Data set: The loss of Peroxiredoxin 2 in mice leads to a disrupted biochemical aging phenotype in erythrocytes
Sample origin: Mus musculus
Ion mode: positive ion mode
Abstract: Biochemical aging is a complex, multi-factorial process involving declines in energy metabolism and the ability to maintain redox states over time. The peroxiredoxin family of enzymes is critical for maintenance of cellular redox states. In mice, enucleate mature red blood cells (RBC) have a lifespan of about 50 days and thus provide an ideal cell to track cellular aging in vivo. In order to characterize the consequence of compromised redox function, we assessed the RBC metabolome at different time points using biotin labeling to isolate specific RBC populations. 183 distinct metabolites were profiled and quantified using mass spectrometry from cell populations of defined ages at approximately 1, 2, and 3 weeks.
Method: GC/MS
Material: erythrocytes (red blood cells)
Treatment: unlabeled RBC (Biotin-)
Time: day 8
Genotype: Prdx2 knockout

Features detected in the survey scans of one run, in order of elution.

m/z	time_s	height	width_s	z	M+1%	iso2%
117.1	636	6.9e4	2	-	-	-
78.1	636	2.8e5	1	-	-	-
55.1	636	2.3e5	1	-	-	-
65.1	636	2.0e5	1	-	-	-
104.1	636	1.9e5	1	-	-	-
77.1	636	1.9e5	2	-	-	-
71.1	636	1.6e5	1	-	-	-
247.4	636	1.4e5	1	-	-	-
119.2	636	1.4e5	1	-	-	-
245.3	636	1.1e5	1	-	-	-
69.1	636	1.1e5	1	-	-	-
134.2	636	9.7e4	1	-	-	-
56.2	636	9.1e4	1	-	-	-
70.1	636	8.9e4	1	-	-	-
97.2	636	6.9e4	1	-	-	-
79.2	637	1.3e5	1	-	-	-
103.3	637	1.2e5	1	-	-	-
209.1	637	7.4e4	2	-	-	-
206.2	639	7.5e4	5	-	-	-
209.2	641	9.4e4	2	-	-	-
206.3	641	8.4e4	4	-	-	-
205.2	642	6.3e4	2	-	-	-
254.3	643	8.8e4	1	-	-	-
255.5	643	6.7e4	1	-	-	-
230.4	644	2.8e5	1	-	-	-
57.1	644	1.1e5	1	-	-	-
153.3	644	7.6e4	1	-	-	-
299.2	644	7.0e4	1	-	-	-
72.0	644	2.9e5	1	-	-	-
86.0	644	2.9e5	1	-	-	-
200.2	644	2.8e5	1	-	-	-
228.1	644	2.8e5	1	-	-	-
59.1	644	2.5e5	1	1	11	12
129.1	644	2.2e5	1	-	-	-
231.2	644	2.2e5	1	-	-	-
155.2	644	2.0e5	1	-	-	-
115.0	644	2.0e5	1	-	-	-
218.2	644	1.9e5	1	-	-	-
146.3	644	1.9e5	2	-	-	-
315.8	644	1.9e5	1	-	-	-
